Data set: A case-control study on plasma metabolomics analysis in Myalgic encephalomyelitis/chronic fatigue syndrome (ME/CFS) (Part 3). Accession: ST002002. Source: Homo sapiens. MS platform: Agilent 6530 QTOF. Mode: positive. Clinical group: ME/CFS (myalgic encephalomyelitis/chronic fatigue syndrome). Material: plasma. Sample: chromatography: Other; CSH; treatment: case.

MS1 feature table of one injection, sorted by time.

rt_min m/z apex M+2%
8.88 440.215 6.4e3 -
8.88 303.306 3.5e3 -
8.88 1055.302 2.6e3 73
8.88 1054.301 2.2e3 -
8.91 275.275 3.3e3 -
8.91 254.821 3.0e3 -
8.92 178.118 2.5e3 -
8.92 502.821 2.3e3 -
8.92 258.099 3.1e3 -
8.92 411.183 2.2e3 -
8.92 592.943 2.2e3 -
8.93 199.176 3.6e3 -
8.93 450.355 3.1e3 -
8.94 712.649 2.3e3 -
8.96 205.188 3.4e3 -
8.97 910.752 2.9e3 -
8.97 166.102 2.4e3 -
8.97 508.862 2.3e3 -
8.97 352.108 3.5e3 -
8.98 738.643 3.5e3 -
8.98 302.144 3.2e3 -
8.99 892.739 6.4e3 -
8.99 199.172 3.3e3 -
8.99 480.391 3.1e3 -
8.99 840.704 3.1e3 -
9.00 165.111 3.0e3 -
9.00 454.232 2.3e3 -
9.01 866.722 4.0e3 -
9.02 893.739 4.7e3 -
9.02 924.020 2.6e3 -
9.02 198.862 2.2e3 -
9.02 508.860 2.3e3 -
9.03 764.663 6.6e3 -
9.03 151.096 2.9e3 -
9.03 778.620 2.6e3 -
9.03 198.180 2.3e3 -
9.04 258.098 4.4e3 -
9.04 238.211 3.2e3 -
9.04 200.074 3.0e3 -
9.05 523.878 4.9e3 -
9.05 738.609 2.9e3 -
9.05 393.289 2.6e3 -
9.05 381.286 2.3e3 -
9.05 848.761 2.2e3 -
9.06 352.243 3.4e3 -
9.06 464.373 3.2e3 -
9.06 550.622 3.0e3 -
9.07 138.126 4.7e3 -
9.07 230.139 3.7e3 -
9.07 791.694 4.8e3 -
9.09 592.951 2.6e3 -
9.09 778.641 2.4e3 -
9.10 255.235 8.8e3 -
9.10 300.152 5.2e3 -
9.10 153.137 4.8e3 -
9.10 242.120 3.9e3 -
9.11 790.691 8.1e3 -
9.11 194.118 5.1e3 -
9.11 195.122 5.0e3 -
9.11 303.309 3.6e3 -
9.11 200.077 2.7e3 -
9.11 533.908 2.7e3 -
9.11 860.767 2.6e3 -
9.12 867.726 2.9e3 -
9.12 942.754 2.5e3 -
9.12 921.759 2.4e3 -
9.12 195.219 2.4e3 -
9.12 323.190 2.2e3 -
9.14 695.148 4.2e3 -
9.14 548.929 2.4e3 -
9.15 199.174 3.6e3 -
9.15 741.616 3.2e3 -
9.15 254.241 3.1e3 -
9.16 254.822 2.3e3 -
9.17 206.091 4.3e3 -
9.17 159.027 3.7e3 -
9.17 467.243 2.3e3 -
9.17 798.697 6.1e3 -
9.17 900.799 4.7e3 -
9.17 153.135 3.5e3 -
9.17 252.225 3.2e3 -
9.17 302.147 3.0e3 -
9.17 454.234 2.4e3 -
9.17 752.576 2.4e3 -
9.18 784.680 5.1e3 -
9.18 886.783 5.0e3 -
9.19 695.145 5.5e3 -
9.20 136.066 3.0e3 -
9.21 946.769 2.2e3 -
9.23 338.092 7.0e3 -
9.23 369.351 6.8e3 -
9.23 413.265 4.5e3 -
9.23 300.287 4.2e3 -
9.23 254.238 3.3e3 -
9.24 918.753 9.7e3 -
9.24 715.607 6.3e3 -
9.24 920.754 4.1e3 -
9.24 238.211 3.9e3 -
9.24 205.188 3.7e3 -
9.24 136.070 2.4e3 -
